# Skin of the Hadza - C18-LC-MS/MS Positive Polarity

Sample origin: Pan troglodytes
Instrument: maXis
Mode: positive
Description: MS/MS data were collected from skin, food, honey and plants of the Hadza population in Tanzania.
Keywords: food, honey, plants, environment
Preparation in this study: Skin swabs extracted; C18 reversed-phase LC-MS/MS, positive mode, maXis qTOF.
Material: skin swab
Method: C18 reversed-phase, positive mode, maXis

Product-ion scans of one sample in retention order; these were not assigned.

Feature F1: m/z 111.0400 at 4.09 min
moz: 79.0176, int: 61
moz: 79.9944, int: 17
moz: 87.0020, int: 29
moz: 88.0240, int: 40
moz: 89.0332, int: 21
moz: 96.0123, int: 26
moz: 97.0065, int: 24
moz: 97.0279, int: 100
moz: 100.0096, int: 33
moz: 100.0257, int: 39
moz: 109.0223, int: 35
moz: 109.0409, int: 14
moz: 111.0389, int: 31

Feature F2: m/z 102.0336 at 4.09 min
moz: 79.0186, int: 16
moz: 84.9557, int: 9
moz: 87.9485, int: 5
moz: 88.0242, int: 100
moz: 90.0209, int: 8
moz: 96.1312, int: 2
moz: 97.0291, int: 62
moz: 100.0376, int: 8

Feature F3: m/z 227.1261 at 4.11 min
moz: 113.9638, int: 7
moz: 114.0916, int: 14
moz: 114.1167, int: 15
moz: 131.9731, int: 7
moz: 149.0129, int: 8
moz: 151.1112, int: 9
moz: 162.0102, int: 9
moz: 167.9928, int: 8
moz: 168.0418, int: 8
moz: 184.9846, int: 7
moz: 185.0981, int: 8
moz: 193.1223, int: 8
moz: 196.0927, int: 9
moz: 197.8674, int: 7
moz: 199.9902, int: 7
moz: 208.8875, int: 7
moz: 214.8080, int: 7
moz: 227.1274, int: 100

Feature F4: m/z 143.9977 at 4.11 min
moz: 75.0256, int: 37
moz: 82.0254, int: 30
moz: 84.9565, int: 50
moz: 98.9706, int: 56
moz: 98.9865, int: 39
moz: 102.9741, int: 26
moz: 113.0128, int: 43
moz: 122.0225, int: 100
moz: 124.0338, int: 71
moz: 125.9867, int: 56
moz: 128.9890, int: 31
moz: 134.0091, int: 85
moz: 143.9945, int: 51

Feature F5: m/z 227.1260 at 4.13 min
moz: 98.9864, int: 8
moz: 105.0361, int: 9
moz: 114.0914, int: 8
moz: 116.0018, int: 9
moz: 126.9692, int: 9
moz: 130.0909, int: 9
moz: 144.0003, int: 23
moz: 161.9940, int: 10
moz: 168.9889, int: 9
moz: 180.0157, int: 9
moz: 185.9836, int: 12
moz: 186.9229, int: 12
moz: 203.0353, int: 10
moz: 204.0167, int: 9
moz: 205.0233, int: 10
moz: 211.0914, int: 8
moz: 214.1208, int: 9
moz: 227.1268, int: 100

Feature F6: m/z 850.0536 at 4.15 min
moz: 136.0723, int: 31
moz: 164.0732, int: 32
moz: 299.9229, int: 34
moz: 335.3838, int: 32
moz: 338.9286, int: 32
moz: 341.9697, int: 30
moz: 368.9881, int: 32
moz: 380.2086, int: 32
moz: 511.7266, int: 30
moz: 515.7643, int: 33
moz: 526.0147, int: 38
moz: 639.0215, int: 34
moz: 646.8102, int: 35
moz: 675.9643, int: 52
moz: 687.3779, int: 31
moz: 807.9954, int: 100
moz: 810.0319, int: 36
moz: 850.0426, int: 80

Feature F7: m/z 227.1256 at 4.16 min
moz: 83.0222, int: 15
moz: 90.9757, int: 12
moz: 114.0887, int: 13
moz: 130.9993, int: 15
moz: 151.0190, int: 16
moz: 158.9838, int: 16
moz: 160.9906, int: 15
moz: 162.0088, int: 14
moz: 163.9378, int: 14
moz: 167.1147, int: 22
moz: 180.0152, int: 21
moz: 198.0962, int: 16
moz: 203.0356, int: 18
moz: 203.9964, int: 12
moz: 204.0219, int: 16
moz: 212.8363, int: 13
moz: 217.0746, int: 18
moz: 227.1230, int: 100

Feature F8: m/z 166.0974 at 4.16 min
moz: 84.9624, int: 46
moz: 89.0611, int: 36
moz: 102.9738, int: 54
moz: 106.0244, int: 9
moz: 124.0851, int: 71
moz: 124.9273, int: 12
moz: 124.9762, int: 54
moz: 125.0705, int: 59
moz: 125.9856, int: 82
moz: 126.9532, int: 47
moz: 144.0286, int: 57
moz: 162.0125, int: 58
moz: 166.0988, int: 100

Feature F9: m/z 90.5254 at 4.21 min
moz: 79.0181, int: 62
moz: 80.0154, int: 20
moz: 82.0720, int: 15
moz: 86.9034, int: 13
moz: 87.9929, int: 22
moz: 88.0226, int: 100

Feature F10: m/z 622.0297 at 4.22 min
moz: 172.0936, int: 32
moz: 177.1113, int: 44
moz: 224.1169, int: 31
moz: 225.9332, int: 27
moz: 298.0731, int: 45
moz: 298.9078, int: 26
moz: 312.1791, int: 29
moz: 352.8222, int: 33
moz: 362.9925, int: 26
moz: 425.8587, int: 23
moz: 458.0069, int: 31
moz: 523.3807, int: 30
moz: 529.5574, int: 25
moz: 558.0781, int: 23
moz: 573.1282, int: 25
moz: 575.9780, int: 31
moz: 607.9105, int: 25
moz: 622.0273, int: 100

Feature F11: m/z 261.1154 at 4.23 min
moz: 90.9757, int: 21
moz: 129.0066, int: 21
moz: 157.9901, int: 22
moz: 159.0063, int: 12
moz: 180.1939, int: 17
moz: 200.0260, int: 21
moz: 200.1273, int: 14
moz: 201.0565, int: 21
moz: 203.0177, int: 14
moz: 215.9452, int: 16
moz: 219.0150, int: 16
moz: 221.0470, int: 8
moz: 236.0646, int: 20
moz: 238.0268, int: 15
moz: 239.1262, int: 27
moz: 244.1296, int: 21
moz: 245.0749, int: 16
moz: 261.1140, int: 100

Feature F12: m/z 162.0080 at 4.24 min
moz: 80.9447, int: 26
moz: 84.9600, int: 26
moz: 97.9936, int: 31
moz: 101.0600, int: 24
moz: 102.9717, int: 30
moz: 107.0525, int: 40
moz: 119.9838, int: 17
moz: 121.9750, int: 34
moz: 131.0288, int: 24
moz: 139.9815, int: 100
moz: 143.9975, int: 24
moz: 144.9941, int: 32
moz: 149.1726, int: 5
moz: 152.9897, int: 25
moz: 160.0711, int: 24

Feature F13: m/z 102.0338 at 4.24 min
moz: 79.0185, int: 58
moz: 84.8821, int: 2
moz: 88.0229, int: 100
moz: 89.0235, int: 7
moz: 91.0277, int: 23
moz: 97.0305, int: 36
moz: 100.0298, int: 13

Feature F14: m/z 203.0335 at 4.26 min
moz: 97.9878, int: 45
moz: 98.9842, int: 57
moz: 101.9494, int: 46
moz: 115.9823, int: 68
moz: 139.9867, int: 48
moz: 142.9806, int: 48
moz: 146.0567, int: 78
moz: 159.8222, int: 50
moz: 159.9630, int: 48
moz: 162.0054, int: 100
moz: 163.0074, int: 47
moz: 180.0233, int: 48
moz: 181.9866, int: 60
moz: 183.9763, int: 58
moz: 184.9300, int: 45
moz: 187.0122, int: 100
moz: 198.1466, int: 52
moz: 198.9422, int: 48

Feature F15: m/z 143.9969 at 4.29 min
moz: 84.9617, int: 100
moz: 97.9897, int: 41
moz: 99.9637, int: 5
moz: 101.9514, int: 41
moz: 102.9706, int: 48
moz: 104.0012, int: 5
moz: 106.0325, int: 47
moz: 121.9672, int: 39
moz: 122.0226, int: 42
moz: 124.0244, int: 57
moz: 124.0539, int: 63
moz: 139.0074, int: 45
moz: 141.0519, int: 71
moz: 143.9955, int: 94

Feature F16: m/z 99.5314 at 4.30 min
moz: 79.0033, int: 72
moz: 88.0247, int: 42
moz: 95.1239, int: 4
moz: 96.0043, int: 43
moz: 97.0272, int: 100
moz: 98.0272, int: 48

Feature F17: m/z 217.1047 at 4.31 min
moz: 131.9615, int: 40
moz: 137.1317, int: 41
moz: 145.1691, int: 58
moz: 174.1054, int: 37
moz: 176.0917, int: 40
moz: 193.0059, int: 64
moz: 198.1440, int: 38
moz: 199.1023, int: 29
moz: 199.1668, int: 36
moz: 207.0434, int: 25
moz: 208.0574, int: 75
moz: 217.1039, int: 100

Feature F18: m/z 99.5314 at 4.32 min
moz: 88.0248, int: 29
moz: 97.0277, int: 100
moz: 98.0212, int: 19

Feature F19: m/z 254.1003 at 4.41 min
moz: 90.9775, int: 30
moz: 140.9834, int: 22
moz: 153.1643, int: 26
moz: 170.9609, int: 27
moz: 172.0675, int: 27
moz: 172.0958, int: 53
moz: 175.1087, int: 18
moz: 190.9889, int: 21
moz: 193.1436, int: 29
moz: 194.0842, int: 20
moz: 204.0303, int: 27
moz: 212.0117, int: 37
moz: 212.0942, int: 24
moz: 213.0131, int: 23
moz: 214.0182, int: 24
moz: 214.1216, int: 100
moz: 230.0942, int: 23
moz: 239.1496, int: 32

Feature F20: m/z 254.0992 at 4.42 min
moz: 87.0479, int: 44
moz: 95.0829, int: 38
moz: 118.0056, int: 32
moz: 135.0462, int: 34
moz: 135.9683, int: 55
moz: 159.0211, int: 44
moz: 165.0492, int: 29
moz: 171.9525, int: 27
moz: 172.0991, int: 100
moz: 173.0911, int: 39
moz: 213.0091, int: 45
moz: 213.9714, int: 42
moz: 214.1210, int: 72
moz: 224.0600, int: 33
moz: 225.9568, int: 33
moz: 239.1452, int: 30
moz: 251.0931, int: 28
moz: 254.0982, int: 88

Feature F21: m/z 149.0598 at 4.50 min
moz: 104.0113, int: 84
moz: 115.0996, int: 67
moz: 116.0700, int: 69
moz: 126.1702, int: 100
moz: 131.9681, int: 90
moz: 132.0069, int: 77
moz: 149.0599, int: 59

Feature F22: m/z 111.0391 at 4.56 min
moz: 87.0037, int: 100
moz: 88.0209, int: 75
moz: 96.0064, int: 76
moz: 97.0044, int: 69
moz: 97.0279, int: 55
moz: 99.0120, int: 69
moz: 100.0129, int: 70
moz: 107.9143, int: 35

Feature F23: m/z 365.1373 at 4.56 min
moz: 147.0413, int: 36
moz: 151.1072, int: 24
moz: 153.1106, int: 25
moz: 163.0762, int: 21
moz: 167.0379, int: 26
moz: 169.9879, int: 20
moz: 171.1460, int: 20
moz: 205.0146, int: 23
moz: 248.9219, int: 22
moz: 250.1844, int: 19
moz: 254.0991, int: 66
moz: 265.0568, int: 31
moz: 282.8508, int: 21
moz: 284.2972, int: 19
moz: 294.8184, int: 19
moz: 297.1752, int: 22
moz: 347.3250, int: 41
moz: 365.1400, int: 100

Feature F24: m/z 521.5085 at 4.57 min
moz: 133.1542, int: 43
moz: 205.0744, int: 49
moz: 282.9077, int: 45
moz: 283.8582, int: 74
moz: 293.1072, int: 56
moz: 294.1360, int: 53
moz: 340.8600, int: 48
moz: 368.9687, int: 51
moz: 370.7314, int: 45
moz: 370.8768, int: 43
moz: 375.9327, int: 52
moz: 390.9913, int: 59
moz: 451.9733, int: 44
moz: 477.5421, int: 43
moz: 482.9054, int: 44
moz: 498.4824, int: 100
moz: 499.0038, int: 71
moz: 507.5081, int: 55

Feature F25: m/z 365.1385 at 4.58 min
moz: 99.0378, int: 15
moz: 172.0889, int: 16
moz: 200.8542, int: 26
moz: 245.9448, int: 12
moz: 250.1735, int: 15
moz: 251.1951, int: 21
moz: 254.1003, int: 22
moz: 257.1446, int: 17
moz: 269.9673, int: 14
moz: 277.9140, int: 21
moz: 293.9624, int: 22
moz: 302.9163, int: 15
moz: 313.1892, int: 16
moz: 320.0238, int: 27
moz: 327.1300, int: 18
moz: 335.1727, int: 15
moz: 343.1841, int: 13
moz: 365.1397, int: 100

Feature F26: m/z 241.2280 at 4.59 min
moz: 86.0587, int: 43
moz: 101.9477, int: 26
moz: 129.0522, int: 30
moz: 139.0735, int: 27
moz: 159.0645, int: 26
moz: 169.1518, int: 3
moz: 172.1046, int: 28
moz: 183.1449, int: 30
moz: 184.2065, int: 28
moz: 186.2196, int: 25
moz: 187.9301, int: 35
moz: 195.9562, int: 30
moz: 215.0848, int: 28
moz: 217.0780, int: 28
moz: 230.1372, int: 34
moz: 241.2285, int: 100

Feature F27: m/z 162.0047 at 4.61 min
moz: 84.9570, int: 47
moz: 101.9494, int: 63
moz: 105.0338, int: 53
moz: 125.9694, int: 49
moz: 134.0133, int: 55
moz: 139.0520, int: 70
moz: 139.9812, int: 100
moz: 140.0290, int: 10
moz: 150.0676, int: 16

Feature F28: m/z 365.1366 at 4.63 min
moz: 129.0383, int: 32
moz: 171.1092, int: 23
moz: 172.0076, int: 28
moz: 205.0426, int: 25
moz: 235.0851, int: 28
moz: 238.9571, int: 24
moz: 248.9559, int: 36
moz: 252.0870, int: 29
moz: 254.1906, int: 34
moz: 255.0979, int: 34
moz: 264.0053, int: 29
moz: 280.8542, int: 28
moz: 282.0917, int: 34
moz: 285.1118, int: 32
moz: 286.9410, int: 34
moz: 287.9522, int: 33
moz: 339.2169, int: 25
moz: 365.1334, int: 100

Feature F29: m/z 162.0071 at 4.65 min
moz: 84.9573, int: 56
moz: 105.0390, int: 90
moz: 113.9826, int: 52
moz: 114.9718, int: 33
moz: 121.9739, int: 36
moz: 126.9801, int: 41
moz: 131.0403, int: 48
moz: 135.0858, int: 62
moz: 137.9828, int: 40
moz: 139.0052, int: 53
moz: 139.0779, int: 65
moz: 139.9816, int: 66
moz: 143.9979, int: 100
moz: 144.0740, int: 52

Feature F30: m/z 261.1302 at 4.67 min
moz: 101.9494, int: 35
moz: 105.0338, int: 32
moz: 113.0613, int: 22
moz: 125.0851, int: 28
moz: 145.9269, int: 23
moz: 145.9582, int: 33
moz: 154.9387, int: 32
moz: 162.0148, int: 31
moz: 175.1141, int: 23
moz: 180.0046, int: 31
moz: 183.0476, int: 43
moz: 225.0676, int: 22
moz: 238.9419, int: 27
moz: 240.0382, int: 42
moz: 241.9601, int: 33
moz: 242.9290, int: 33
moz: 253.1204, int: 23
moz: 261.1299, int: 100

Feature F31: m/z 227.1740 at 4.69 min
moz: 97.0630, int: 49
moz: 113.9677, int: 47
moz: 114.0905, int: 100
moz: 133.9696, int: 56
moz: 142.9759, int: 33
moz: 155.1467, int: 26
moz: 160.9427, int: 5
moz: 162.0011, int: 31
moz: 183.1929, int: 42
moz: 185.0462, int: 47
moz: 187.0041, int: 39
moz: 196.1534, int: 27
moz: 203.1539, int: 43
moz: 211.0620, int: 50
moz: 222.0088, int: 44

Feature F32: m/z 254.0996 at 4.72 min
moz: 172.0982, int: 100
moz: 173.1008, int: 64
moz: 176.0655, int: 38
moz: 179.0059, int: 46
moz: 186.0214, int: 28
moz: 194.0044, int: 30
moz: 194.0792, int: 39
moz: 196.1036, int: 33
moz: 211.0681, int: 42
moz: 211.0970, int: 31
moz: 214.0071, int: 43
moz: 214.1170, int: 35
moz: 219.0920, int: 34
moz: 235.0002, int: 27
moz: 239.1451, int: 35
moz: 239.9637, int: 50
moz: 247.9598, int: 28
moz: 254.1015, int: 99

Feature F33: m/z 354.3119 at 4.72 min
moz: 142.0457, int: 21
moz: 181.0815, int: 23
moz: 183.9932, int: 30
moz: 212.0137, int: 21
moz: 239.9452, int: 27
moz: 250.0241, int: 25
moz: 264.9824, int: 23
moz: 265.1701, int: 22
moz: 282.2752, int: 20
moz: 295.2794, int: 21
moz: 311.2971, int: 29
moz: 312.3064, int: 22
moz: 313.2100, int: 20
moz: 314.0057, int: 27
moz: 321.2609, int: 23
moz: 331.2253, int: 28
moz: 332.3610, int: 24
moz: 354.3137, int: 100

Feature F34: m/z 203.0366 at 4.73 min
moz: 83.0223, int: 49
moz: 84.9610, int: 42
moz: 97.9919, int: 44
moz: 98.9883, int: 40
moz: 101.0582, int: 59
moz: 130.0886, int: 57
moz: 139.1132, int: 60
moz: 139.9822, int: 44
moz: 143.9971, int: 100
moz: 162.0141, int: 69
moz: 162.9975, int: 38
moz: 164.0679, int: 36
moz: 177.9833, int: 48
moz: 179.0006, int: 52
moz: 180.0155, int: 55
moz: 183.9528, int: 38
moz: 191.1323, int: 38
moz: 198.7799, int: 37

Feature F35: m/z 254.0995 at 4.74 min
moz: 84.9573, int: 26
moz: 133.0853, int: 33
moz: 134.9681, int: 25
moz: 142.0527, int: 27
moz: 155.1122, int: 28
moz: 158.0278, int: 29
moz: 163.0037, int: 24
moz: 172.0999, int: 90
moz: 192.9507, int: 32
moz: 195.0025, int: 26
moz: 195.1081, int: 29
moz: 195.2247, int: 27
moz: 209.0078, int: 29
moz: 214.1278, int: 29
moz: 214.1389, int: 43
moz: 225.0947, int: 33
moz: 236.1689, int: 24
moz: 254.1010, int: 100

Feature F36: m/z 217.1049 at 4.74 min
moz: 84.9592, int: 36
moz: 97.9702, int: 38
moz: 127.0362, int: 30
moz: 129.0475, int: 27
moz: 134.8873, int: 34
moz: 155.8336, int: 3
moz: 160.9958, int: 24
moz: 163.1498, int: 22
moz: 174.9670, int: 38
moz: 178.9979, int: 30
moz: 181.1617, int: 34
moz: 193.9545, int: 25
moz: 194.9442, int: 29
moz: 197.0708, int: 25
moz: 198.0014, int: 27
moz: 217.1064, int: 100

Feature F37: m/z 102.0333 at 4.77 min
moz: 79.0178, int: 24
moz: 79.1129, int: 2
moz: 84.9610, int: 7
moz: 84.9793, int: 9
moz: 85.0893, int: 8
moz: 85.1150, int: 2
moz: 88.0223, int: 100
moz: 91.1105, int: 2
moz: 97.0304, int: 8
moz: 100.0315, int: 6

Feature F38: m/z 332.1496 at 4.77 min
moz: 114.0888, int: 21
moz: 126.9802, int: 25
moz: 149.0576, int: 100
moz: 158.0803, int: 25
moz: 210.8832, int: 26
moz: 234.0258, int: 23
moz: 247.0807, int: 19
moz: 250.9302, int: 16
moz: 253.1017, int: 18
moz: 273.0562, int: 21
moz: 281.0513, int: 20
moz: 285.1492, int: 16
moz: 289.8992, int: 21
moz: 293.2092, int: 16
moz: 294.9241, int: 25
moz: 308.0379, int: 20
moz: 312.0428, int: 21
moz: 315.1163, int: 16

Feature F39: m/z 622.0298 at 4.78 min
moz: 169.0869, int: 69
moz: 170.9742, int: 59
moz: 227.9253, int: 62
moz: 267.9421, int: 55
moz: 305.0443, int: 62
moz: 323.0144, int: 62
moz: 338.1087, int: 62
moz: 340.9002, int: 98
moz: 371.0605, int: 61
moz: 379.8671, int: 70
moz: 408.9143, int: 56
moz: 432.0650, int: 69
moz: 449.9633, int: 67
moz: 471.7852, int: 59
moz: 533.4224, int: 58
moz: 558.0229, int: 56
moz: 562.9888, int: 79
moz: 622.0312, int: 100

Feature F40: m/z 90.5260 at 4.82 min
moz: 79.0189, int: 100
moz: 79.0336, int: 41
moz: 82.0093, int: 4
moz: 87.0012, int: 43
moz: 88.0231, int: 93
moz: 89.0220, int: 17

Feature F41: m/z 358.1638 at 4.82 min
moz: 116.0727, int: 16
moz: 136.0748, int: 14
moz: 154.1237, int: 19
moz: 163.0739, int: 36
moz: 185.9839, int: 12
moz: 186.1032, int: 12
moz: 213.1244, int: 19
moz: 236.0168, int: 16
moz: 243.0571, int: 15
moz: 245.0789, int: 100
moz: 246.0831, int: 12
moz: 247.0883, int: 14
moz: 275.9260, int: 16
moz: 288.9395, int: 13
moz: 292.7301, int: 14
moz: 297.0593, int: 17
moz: 304.8820, int: 17
moz: 325.1485, int: 16

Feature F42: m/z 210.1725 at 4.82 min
moz: 97.9960, int: 26
moz: 100.0991, int: 100
moz: 108.9331, int: 29
moz: 127.0478, int: 29
moz: 133.0306, int: 22
moz: 138.1281, int: 30
moz: 139.0127, int: 40
moz: 150.0682, int: 21
moz: 150.9390, int: 27
moz: 157.9883, int: 32
moz: 162.0044, int: 21
moz: 169.9442, int: 21
moz: 175.0938, int: 20
moz: 181.0632, int: 29
moz: 193.0037, int: 23

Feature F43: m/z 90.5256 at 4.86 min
moz: 79.0194, int: 23
moz: 84.1509, int: 26
moz: 85.5225, int: 32
moz: 88.0235, int: 100
moz: 88.5238, int: 33
moz: 88.5738, int: 9
moz: 90.5233, int: 31

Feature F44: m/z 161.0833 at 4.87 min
moz: 84.9571, int: 51
moz: 97.9680, int: 61
moz: 98.9683, int: 51
moz: 101.0080, int: 56
moz: 108.0256, int: 75
moz: 109.0488, int: 67
moz: 120.9701, int: 53
moz: 125.9871, int: 48
moz: 126.0072, int: 61
moz: 130.0520, int: 75
moz: 135.0741, int: 64
moz: 138.9863, int: 55
moz: 139.0519, int: 61
moz: 139.9819, int: 100
moz: 141.0542, int: 75
moz: 143.9948, int: 75
moz: 150.0748, int: 68
moz: 158.0200, int: 85

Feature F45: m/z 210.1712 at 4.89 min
moz: 100.1008, int: 56
moz: 105.9464, int: 67
moz: 107.0832, int: 67
moz: 125.9825, int: 56
moz: 130.0881, int: 78
moz: 136.0763, int: 82
moz: 140.1017, int: 67
moz: 151.9755, int: 42
moz: 159.0587, int: 10
moz: 164.9318, int: 48
moz: 168.0704, int: 48
moz: 169.1355, int: 32
moz: 175.0927, int: 84
moz: 175.1111, int: 77
moz: 179.0612, int: 100
moz: 186.9928, int: 25

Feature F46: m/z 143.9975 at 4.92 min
moz: 84.9592, int: 100
moz: 103.9587, int: 43
moz: 104.0100, int: 38
moz: 116.0723, int: 10
moz: 117.0016, int: 39
moz: 120.9134, int: 7
moz: 121.9673, int: 51
moz: 122.0178, int: 42
moz: 123.0676, int: 53
moz: 125.9829, int: 32
moz: 127.0742, int: 15
moz: 129.0587, int: 34
moz: 133.0554, int: 42

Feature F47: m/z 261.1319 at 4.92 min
moz: 81.0307, int: 25
moz: 147.0484, int: 29
moz: 162.0064, int: 25
moz: 163.0050, int: 25
moz: 172.9713, int: 28
moz: 179.0031, int: 22
moz: 180.0127, int: 27
moz: 184.0982, int: 27
moz: 192.0540, int: 43
moz: 195.9670, int: 30
moz: 202.9245, int: 22
moz: 203.0321, int: 24
moz: 204.0334, int: 26
moz: 217.0864, int: 34
moz: 221.0443, int: 24
moz: 232.0529, int: 27
moz: 242.2262, int: 25
moz: 261.1284, int: 100

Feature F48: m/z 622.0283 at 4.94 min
moz: 183.0531, int: 17
moz: 212.0715, int: 15
moz: 232.9231, int: 18
moz: 248.9123, int: 17
moz: 274.9287, int: 19
moz: 291.9644, int: 23
moz: 303.1374, int: 19
moz: 306.9885, int: 18
moz: 391.9627, int: 17
moz: 398.9766, int: 21
moz: 433.2063, int: 16
moz: 443.0231, int: 26
moz: 446.8647, int: 17
moz: 466.5056, int: 16
moz: 524.7335, int: 21
moz: 537.9273, int: 18
moz: 558.6524, int: 19
moz: 622.0287, int: 100

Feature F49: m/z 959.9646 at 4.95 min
moz: 137.1034, int: 61
moz: 355.9283, int: 39
moz: 377.8614, int: 39
moz: 395.2314, int: 45
moz: 414.8728, int: 45
moz: 417.2371, int: 44
moz: 581.8422, int: 39
moz: 594.6931, int: 46
moz: 679.7858, int: 50
moz: 695.3314, int: 39
moz: 723.5555, int: 51
moz: 760.0060, int: 44
moz: 766.8012, int: 45
moz: 823.8713, int: 50
moz: 860.8397, int: 40
moz: 942.0679, int: 42
moz: 956.4814, int: 47
moz: 959.9657, int: 100

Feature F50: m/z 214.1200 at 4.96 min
moz: 97.9896, int: 29
moz: 105.0585, int: 52
moz: 112.0758, int: 27
moz: 116.9971, int: 24
moz: 143.9973, int: 69
moz: 162.0060, int: 18
moz: 162.0971, int: 35
moz: 165.0365, int: 34
moz: 167.0168, int: 37
moz: 170.0936, int: 26
moz: 172.0465, int: 22
moz: 172.9604, int: 28
moz: 175.0375, int: 24
moz: 203.9307, int: 26
moz: 214.1171, int: 100

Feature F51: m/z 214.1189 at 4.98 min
moz: 84.9570, int: 76
moz: 101.0578, int: 100
moz: 105.0552, int: 76
moz: 111.1200, int: 74
moz: 123.0650, int: 61
moz: 125.9870, int: 90
moz: 131.0968, int: 72
moz: 143.9947, int: 60
moz: 151.9705, int: 53
moz: 152.0342, int: 86
moz: 162.0033, int: 86
moz: 167.0063, int: 51
moz: 168.9906, int: 62
moz: 171.9733, int: 56
moz: 174.0916, int: 54
moz: 177.0897, int: 67
moz: 179.9774, int: 60
moz: 198.1124, int: 78

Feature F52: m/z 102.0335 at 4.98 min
moz: 79.0179, int: 93
moz: 84.9580, int: 16
moz: 88.0227, int: 100
moz: 91.0248, int: 24
moz: 97.0289, int: 85

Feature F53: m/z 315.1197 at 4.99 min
moz: 105.0345, int: 25
moz: 111.0152, int: 35
moz: 149.0600, int: 100
moz: 186.0125, int: 29
moz: 186.9247, int: 28
moz: 187.0769, int: 29
moz: 223.2452, int: 40
moz: 234.0644, int: 33
moz: 238.9719, int: 35
moz: 255.1163, int: 28
moz: 260.1199, int: 30
moz: 265.0718, int: 41
moz: 272.9335, int: 28
moz: 278.9974, int: 28
moz: 281.9274, int: 30
moz: 311.9186, int: 30
moz: 313.1488, int: 29
moz: 315.1221, int: 29

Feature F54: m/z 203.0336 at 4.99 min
moz: 84.9588, int: 41
moz: 98.0997, int: 29
moz: 136.0715, int: 50
moz: 143.9965, int: 100
moz: 148.0186, int: 75
moz: 161.0027, int: 45
moz: 161.9299, int: 52
moz: 162.0081, int: 47
moz: 175.0452, int: 32
moz: 180.0227, int: 68
moz: 183.1008, int: 63
moz: 198.1320, int: 46

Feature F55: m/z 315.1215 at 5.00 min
moz: 82.9442, int: 26
moz: 100.9660, int: 27
moz: 105.0316, int: 32
moz: 129.0720, int: 31
moz: 136.0764, int: 41
moz: 149.0592, int: 100
moz: 159.0789, int: 25
moz: 171.9996, int: 26
moz: 204.9115, int: 31
moz: 213.0101, int: 36
moz: 214.9149, int: 27
moz: 230.0850, int: 34
moz: 233.0682, int: 24
moz: 250.9516, int: 33
moz: 272.1200, int: 27
moz: 292.0996, int: 27
moz: 298.2549, int: 30
moz: 304.0408, int: 34

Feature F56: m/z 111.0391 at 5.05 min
moz: 74.9290, int: 29
moz: 77.9974, int: 59
moz: 85.0086, int: 43
moz: 88.0226, int: 100
moz: 97.0286, int: 94
moz: 99.0113, int: 77
moz: 109.0220, int: 62

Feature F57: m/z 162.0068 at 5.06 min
moz: 95.0831, int: 39
moz: 105.0359, int: 54
moz: 116.9952, int: 55
moz: 117.9735, int: 29
moz: 127.1101, int: 36
moz: 137.0827, int: 4
moz: 139.9843, int: 45
moz: 142.0740, int: 45
moz: 143.9965, int: 41
moz: 144.8913, int: 17
moz: 160.1341, int: 10
moz: 162.0064, int: 100

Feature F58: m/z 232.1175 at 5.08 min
moz: 85.0285, int: 5
moz: 114.0906, int: 42
moz: 118.0920, int: 51
moz: 121.9955, int: 100
moz: 156.9993, int: 67
moz: 172.0935, int: 78
moz: 182.0023, int: 53
moz: 190.1050, int: 51
moz: 204.0215, int: 43
moz: 205.0508, int: 36
moz: 207.0199, int: 8
moz: 209.0646, int: 91
moz: 211.0297, int: 40
moz: 227.9546, int: 48

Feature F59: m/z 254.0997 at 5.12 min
moz: 98.9831, int: 23
moz: 110.1019, int: 28
moz: 158.0150, int: 23
moz: 170.9401, int: 16
moz: 171.9841, int: 18
moz: 172.0968, int: 62
moz: 173.0998, int: 27
moz: 174.0238, int: 19
moz: 195.9668, int: 22
moz: 197.1347, int: 20
moz: 212.9754, int: 31
moz: 214.1240, int: 15
moz: 232.0314, int: 20
moz: 233.0380, int: 19
moz: 237.0768, int: 16
moz: 237.1717, int: 18
moz: 239.1511, int: 24
moz: 254.0981, int: 100

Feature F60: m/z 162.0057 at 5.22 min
moz: 84.9584, int: 98
moz: 101.9497, int: 48
moz: 116.9642, int: 48
moz: 127.0374, int: 54
moz: 138.0331, int: 64
moz: 139.9801, int: 58
moz: 143.9536, int: 48
moz: 144.0010, int: 42
moz: 146.0580, int: 74
moz: 147.0400, int: 100
moz: 149.0672, int: 52
